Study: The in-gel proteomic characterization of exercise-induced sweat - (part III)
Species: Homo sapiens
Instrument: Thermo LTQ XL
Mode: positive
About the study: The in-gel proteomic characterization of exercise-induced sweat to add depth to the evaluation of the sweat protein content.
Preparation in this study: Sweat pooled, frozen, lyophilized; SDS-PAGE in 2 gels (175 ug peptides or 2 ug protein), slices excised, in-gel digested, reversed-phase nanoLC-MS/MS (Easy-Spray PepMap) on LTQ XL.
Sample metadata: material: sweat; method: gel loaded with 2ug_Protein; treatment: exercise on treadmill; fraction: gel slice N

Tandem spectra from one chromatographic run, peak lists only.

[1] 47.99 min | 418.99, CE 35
305.04	69
324.88	181
329.10	107
329.98	241
330.99	160
335.24	33
342.95	30
347.28	48
357.25	51
360.09	32
361.00	35
373.05	49
375.07	151
377.56	29
378.20	56
383.14	65
399.31	85
400.40	250
401.07	999
401.88	109
403.02	175
418.69	54

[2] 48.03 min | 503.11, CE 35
221.05	101
265.18	44
281.10	999
298.39	89
299.00	29
341.09	128
383.73	26
385.10	67
409.10	37
415.10	348
443.03	55
444.06	51
457.05	28
459.38	30
460.28	20
461.97	29
466.66	41
483.45	28
484.39	85
485.13	278
485.94	21
503.19	34

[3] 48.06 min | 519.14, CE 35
221.06	68
265.06	61
279.33	60
281.15	586
298.41	60
425.08	122
433.14	60
456.75	95
459.01	84
459.98	296
461.51	58
473.28	71
477.83	125
482.94	173
495.40	62
498.65	126
500.27	220
501.00	999
501.99	155
503.10	197
509.11	79
509.83	68

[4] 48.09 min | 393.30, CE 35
281.11	30
285.05	26
296.48	22
299.00	58
323.23	28
329.27	27
331.27	33
333.12	63
334.15	71
347.14	49
348.81	34
349.47	40
351.30	34
352.05	125
354.02	20
356.24	65
357.10	112
365.23	23
373.12	59
374.97	999
376.14	91
379.45	22

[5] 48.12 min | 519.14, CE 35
281.20	979
298.87	78
383.02	76
405.10	213
412.95	72
414.99	116
422.98	85
424.89	178
439.16	119
459.25	125
460.05	312
461.38	77
472.62	125
477.88	220
480.88	100
482.23	141
483.05	87
500.23	686
501.05	999
502.29	254
503.11	365
518.78	122

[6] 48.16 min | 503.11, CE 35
221.16	93
281.04	999
298.43	40
341.11	110
385.14	48
409.01	50
414.36	21
415.08	242
443.05	47
444.15	48
459.19	31
461.26	27
467.15	21
482.99	67
484.18	57
485.05	230

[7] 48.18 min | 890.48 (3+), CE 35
747.62	129
804.66	648
805.65	100
872.39	200
873.21	206
879.35	130
916.30	106
917.61	109
924.57	136
941.01	113
1085.29	193
1124.65	95
1132.88	134
1133.71	151
1141.83	147
1190.07	186
1198.10	155
1198.77	385
1199.44	132
1253.41	170
1254.15	118
1262.74	999

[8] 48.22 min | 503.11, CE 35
221.10	90
265.00	23
281.10	999
298.77	73
326.98	27
341.13	112
385.23	22
408.97	38
414.39	30
415.09	320
442.73	33
443.91	52
457.22	45
459.22	45
461.81	29
466.96	66
483.11	20
484.15	50
485.07	291
502.98	27

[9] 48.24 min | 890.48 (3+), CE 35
776.10	152
804.70	272
827.28	95
832.38	109
863.62	106
868.38	218
869.00	130
871.52	147
872.37	150
873.15	121
877.43	120
917.64	148
966.26	156
992.52	101
1109.56	137
1141.79	161
1189.51	127
1198.46	529
1253.42	216
1254.09	202
1262.47	999
1371.78	93

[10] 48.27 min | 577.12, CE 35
221.13	238
281.11	110
355.19	475
400.99	105
414.84	320
441.21	100
462.83	300
482.82	208
489.09	136
514.03	91
517.36	231
518.00	310
531.18	259
532.89	94
540.21	105
540.88	240
541.92	121
557.06	193
558.37	322
559.10	999
567.65	98
577.02	110

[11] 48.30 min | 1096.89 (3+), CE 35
671.21	300
773.52	377
934.05	244
1049.53	248
1051.73	332
1078.38	231
1080.01	294
1129.03	322
1138.09	589
1250.13	245
1252.10	999
1292.65	264
1301.44	607
1366.71	263
1375.02	601
1375.69	771
1435.24	270
1439.55	335
1440.22	303
1485.33	343
1494.13	339
1496.16	563

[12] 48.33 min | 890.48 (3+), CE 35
731.48	260
739.12	268
747.80	279
754.07	280
775.64	287
810.72	365
817.32	302
830.10	645
857.38	403
862.96	493
867.12	414
870.47	298
871.97	999
872.95	564
874.77	769
950.75	257
1070.57	321
1085.23	318
1179.95	365
1180.92	266
1226.60	324
1262.43	465

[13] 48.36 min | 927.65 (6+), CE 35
711.95	261
780.68	354
828.73	260
842.50	351
845.96	268
858.88	357
879.33	302
880.06	229
885.32	246
889.07	349
903.75	675
907.39	546
909.13	999
910.41	416
968.96	291
981.11	791
992.24	254
1064.82	668
1084.76	286
1144.63	261
1179.52	226
1192.56	590

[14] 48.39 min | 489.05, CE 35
375.12	28
395.13	32
401.05	999
427.14	22
429.21	29
430.01	28
442.97	69
444.17	23
445.08	25
447.53	34
451.96	41
453.11	41
468.99	48
470.33	113
471.11	231

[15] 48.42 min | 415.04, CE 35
300.98	23
326.98	999
344.57	96
345.27	27
395.02	22
396.22	69
397.11	133
399.06	63

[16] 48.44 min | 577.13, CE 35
221.14	383
281.08	432
355.08	509
414.76	274
415.37	158
441.06	116
463.14	139
480.09	207
483.15	173
489.15	155
498.94	138
513.94	238
517.04	139
517.96	402
531.12	236
533.15	209
535.70	153
541.11	294
557.07	371
558.34	629
559.17	999
560.49	127

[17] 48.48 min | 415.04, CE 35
326.97	999
344.18	58
344.87	91
368.84	22
396.36	77
397.16	125
399.09	49

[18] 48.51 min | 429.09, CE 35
319.01	43
341.08	999
358.04	59
358.78	65
410.43	32
411.22	60

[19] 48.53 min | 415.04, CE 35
301.08	21
327.01	999
344.20	26
344.90	90
396.36	51
397.10	125
399.05	45

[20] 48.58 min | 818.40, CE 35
395.32	610
396.30	171
494.47	119
556.43	118
566.30	125
584.11	249
585.14	103
609.38	999
610.30	225
694.33	109
704.26	97
708.45	570
709.57	286
712.34	144
737.34	91
758.61	117
778.45	97
791.24	83
795.38	220
796.70	199
799.77	718
800.76	117

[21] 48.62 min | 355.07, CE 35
267.04	999
284.87	183
336.28	21
337.15	41
339.10	54

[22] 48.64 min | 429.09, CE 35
319.01	51
341.06	999
358.49	129
410.29	24
411.13	56

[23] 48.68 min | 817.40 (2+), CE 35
395.22	177
609.37	295
701.87	198
702.63	359
708.34	259
712.38	189
718.34	204
757.34	332
758.14	229
770.86	414
780.80	281
785.54	171
789.09	142
797.33	365
799.04	999
799.83	358
802.49	195
806.20	160
908.55	233
922.71	292
929.28	244
1025.41	235

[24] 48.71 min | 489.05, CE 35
374.97	39
395.07	36
398.91	31
401.08	999
417.00	31
418.46	21
429.01	28
429.91	63
443.27	57
452.97	33
468.57	23
470.03	24
470.88	305
471.79	23
488.96	27

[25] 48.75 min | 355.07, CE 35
267.01	999
285.05	147
337.09	38
339.07	45

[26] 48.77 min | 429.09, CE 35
318.98	52
341.15	999
358.60	117
410.39	31
411.12	58

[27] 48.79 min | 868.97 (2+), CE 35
636.67	27
693.52	43
702.51	999
710.68	42
728.76	135
733.08	32
737.97	140
768.81	45
809.76	29
827.41	58
839.59	51
845.94	35
850.27	40
851.30	116
860.12	51
910.61	102
1009.69	66
1080.78	49
1306.76	135
1404.06	44
1434.96	32
1590.89	46

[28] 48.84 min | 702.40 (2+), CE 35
556.12	103
566.13	223
581.98	118
587.75	231
608.09	106
642.86	692
645.88	113
649.60	98
654.25	192
656.02	140
658.45	157
660.39	105
665.88	349
680.74	120
683.99	999
684.95	476
690.25	180
693.76	326
816.70	99
910.79	198
1052.83	155
1210.01	106

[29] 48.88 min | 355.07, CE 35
267.03	999
284.91	169
337.08	44
339.21	38

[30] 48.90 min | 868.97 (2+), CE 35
416.34	66
672.58	57
693.62	125
702.56	999
732.30	70
733.07	71
738.11	274
754.64	132
815.73	68
822.82	92
824.68	60
827.49	60
831.72	72
836.89	69
839.23	62
850.49	189
851.29	125
860.22	172
910.62	73
1025.80	78
1306.76	98
1416.76	85

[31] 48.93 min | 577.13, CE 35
221.03	169
269.33	94
281.18	275
341.19	108
355.11	286
389.07	97
401.22	126
415.22	336
461.35	85
463.06	407
479.10	137
483.16	138
513.33	95
517.59	267
531.02	157
535.58	131
538.98	94
557.12	188
558.33	214
559.04	999
559.88	153
576.78	179

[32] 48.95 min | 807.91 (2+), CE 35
395.33	660
547.13	262
565.30	268
609.15	379
635.30	235
693.51	261
700.92	349
708.58	404
731.78	321
747.83	224
749.08	666
783.68	288
787.10	284
788.94	988
790.12	999
886.26	248
907.81	367
988.89	263
1050.81	577
1163.89	319
1220.45	382
1367.85	265

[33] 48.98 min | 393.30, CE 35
133.99	45
207.20	28
246.80	30
260.11	30
281.25	55
298.93	113
300.13	35
309.97	34
311.36	29
332.99	106
334.06	54
347.79	39
348.99	66
350.21	63
351.31	55
352.01	91
355.18	27
356.97	67
365.15	100
373.20	58
375.00	999
376.00	200

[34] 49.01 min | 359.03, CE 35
264.87	26
267.24	27
268.17	51
269.08	140
270.02	230
271.17	64
286.94	40
287.90	28
288.91	32
299.98	27
313.29	22
315.05	32
317.03	32
317.96	36
326.46	26
327.09	63
331.11	32
341.05	999
342.11	33
342.95	25
344.77	23
358.72	71

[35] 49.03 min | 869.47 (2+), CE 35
611.43	134
653.16	122
680.60	167
702.51	999
703.12	770
738.07	204
775.20	147
809.49	260
811.85	197
825.19	151
827.30	153
833.17	122
839.87	124
842.37	138
850.95	382
859.96	261
910.72	205
911.66	117
983.13	146
1009.78	250
1017.33	118
1306.76	151

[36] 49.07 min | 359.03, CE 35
213.23	21
265.00	22
268.09	61
269.06	147
270.04	210
271.04	76
273.12	21
286.21	31
287.15	40
288.10	54
299.92	38
314.88	44
317.12	41
318.00	50
323.30	44
326.98	76
338.98	33
340.26	119
341.07	999
342.26	37
342.91	21
358.78	75

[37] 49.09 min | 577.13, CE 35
221.07	501
281.15	428
298.87	146
354.99	404
415.12	271
440.85	153
462.88	241
483.25	138
488.95	196
504.90	170
513.14	150
517.13	249
517.98	376
519.08	152
519.73	127
532.42	128
533.28	173
540.76	145
557.13	519
558.51	999
559.32	850
576.92	152

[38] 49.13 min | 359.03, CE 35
255.01	29
268.14	62
269.19	126
270.03	257
271.06	77
286.72	52
287.75	37
299.35	24
300.15	23
303.13	21
314.97	23
317.25	34
318.16	61
323.11	42
327.10	72
331.30	29
340.44	122
341.12	999
342.12	23
343.10	26
346.09	33
358.69	72

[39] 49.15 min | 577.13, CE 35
221.05	409
265.16	92
281.02	280
355.05	390
441.12	135
462.92	314
483.14	180
489.07	248
509.22	75
516.52	77
517.63	203
518.38	184
523.27	89
530.67	88
533.09	109
539.30	76
541.16	215
548.56	134
554.68	126
556.30	224
558.39	341
559.10	999

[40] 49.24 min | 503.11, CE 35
221.10	99
265.11	45
281.04	999
298.14	42
298.77	65
327.13	23
341.02	121
385.00	24
388.92	29
409.00	39
415.16	256
443.21	30
444.07	63
459.14	23
466.96	56
483.00	26
484.43	117
485.10	145
485.94	26

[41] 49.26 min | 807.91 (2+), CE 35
395.18	201
608.21	196
609.40	334
650.35	191
675.52	142
693.17	277
708.39	231
761.97	143
762.96	142
767.64	162
769.58	161
771.33	161
776.26	146
788.32	179
789.31	999
790.33	619
798.54	140
988.73	148
1006.70	199
1187.95	174
1220.22	256
1220.86	153

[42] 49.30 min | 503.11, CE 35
221.22	87
265.04	33
281.07	999
298.82	75
341.07	145
387.71	22
389.06	44
415.09	355
439.99	21
443.01	35
443.95	43
456.45	21
462.02	32
467.21	30
484.35	111
484.99	215

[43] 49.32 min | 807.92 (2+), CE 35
395.50	205
407.34	152
609.39	284
638.30	229
693.31	373
694.25	221
713.06	134
735.87	233
751.12	146
771.34	256
786.69	166
788.88	433
789.95	999
790.90	124
862.64	168
871.96	133
1006.60	140
1032.65	125
1050.68	340
1052.15	156
1220.48	268
1221.29	125

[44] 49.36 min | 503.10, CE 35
221.11	66
265.03	46
281.08	999
297.78	21
298.63	65
340.67	26
341.32	102
384.81	30
389.12	47
408.86	25
415.07	294
443.63	47
456.49	29
461.86	42
466.62	34
483.01	34
484.24	75
485.07	167
486.16	44

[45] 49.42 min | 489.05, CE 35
329.93	20
375.03	52
395.16	42
401.13	999
418.40	29
428.78	31
429.92	99
434.64	20
443.08	35
445.24	33
447.87	22
452.70	41
460.46	22
468.39	25
470.50	89
471.13	173
472.27	46
489.20	24

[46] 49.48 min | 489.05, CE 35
353.14	35
375.11	33
394.20	25
395.12	47
401.03	999
408.60	24
418.84	21
425.74	22
429.07	22
429.94	71
442.97	29
444.22	28
446.81	24
447.91	29
451.03	21
453.15	24
468.94	44
470.32	150
471.11	188
488.93	25

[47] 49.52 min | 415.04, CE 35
301.06	26
327.03	999
344.85	133
396.29	69
397.14	133
399.00	35

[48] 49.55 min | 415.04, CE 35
326.99	999
344.18	26
344.86	104
355.35	21
386.35	21
396.15	52
397.00	118
399.05	31

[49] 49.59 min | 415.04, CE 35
321.14	20
326.97	999
344.13	28
344.81	76
355.10	20
373.79	21
396.12	62
397.06	110
399.10	34

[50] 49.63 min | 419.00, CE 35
283.07	44
303.40	38
324.97	94
326.89	31
328.02	48
328.96	96
330.05	249
331.11	132
348.10	33
359.04	66
360.09	60
373.21	54
376.85	50
378.03	53
382.23	38
383.10	55
391.13	63
399.16	71
400.36	269
401.07	999
402.07	65
403.06	215

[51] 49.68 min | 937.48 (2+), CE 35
516.44	439
704.25	678
747.06	347
800.91	410
853.64	307
854.71	387
873.02	445
888.21	325
897.06	469
900.92	500
918.84	779
919.51	719
920.79	344
1058.88	538
1091.51	382
1197.02	354
1232.11	399
1245.83	329
1358.52	554
1389.46	380
1406.85	805
1699.74	999

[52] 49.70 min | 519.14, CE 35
280.47	116
281.23	723
404.97	242
415.09	85
423.21	135
425.39	207
455.25	84
459.34	85
460.01	365
472.54	142
473.18	98
474.94	126
476.83	112
477.82	234
482.32	99
483.16	120
490.10	193
499.48	113
500.53	608
501.18	999
502.18	159
503.18	530

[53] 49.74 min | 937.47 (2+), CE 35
516.32	302
704.02	999
768.62	137
792.51	302
796.00	203
825.07	219
891.57	178
897.32	255
898.49	200
908.45	139
910.47	257
919.55	328
920.51	631
1049.58	287
1196.80	272
1245.52	180
1358.46	456
1359.29	142
1406.95	326
1407.94	225
1586.84	145
1699.89	425

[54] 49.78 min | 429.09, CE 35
318.93	58
341.08	999
358.48	91
359.17	21
410.23	25
411.04	67

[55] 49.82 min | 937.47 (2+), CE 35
451.28	111
516.26	122
693.79	280
695.65	135
704.06	999
704.79	129
792.67	212
806.74	130
808.22	201
825.13	175
917.18	113
918.64	121
919.54	194
920.49	576
921.32	155
1000.28	266
1049.74	425
1050.91	168
1245.80	174
1406.88	513
1407.86	137
1700.47	173

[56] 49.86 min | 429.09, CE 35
318.95	62
341.06	999
358.60	95
410.32	35
411.12	51

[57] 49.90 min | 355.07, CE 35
266.97	999
269.08	22
284.88	154
337.10	41
339.20	35

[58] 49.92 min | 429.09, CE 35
319.01	57
341.13	999
358.02	55
358.77	62
410.49	40
411.20	51

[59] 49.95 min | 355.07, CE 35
267.08	999
269.12	20
284.99	158
336.85	52
339.19	32

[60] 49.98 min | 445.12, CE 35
331.22	33
341.01	182
351.00	29
358.41	23
386.18	40
399.19	33
400.72	51
403.83	27
407.23	32
425.17	20
426.23	36
427.02	238
429.09	999
445.09	24
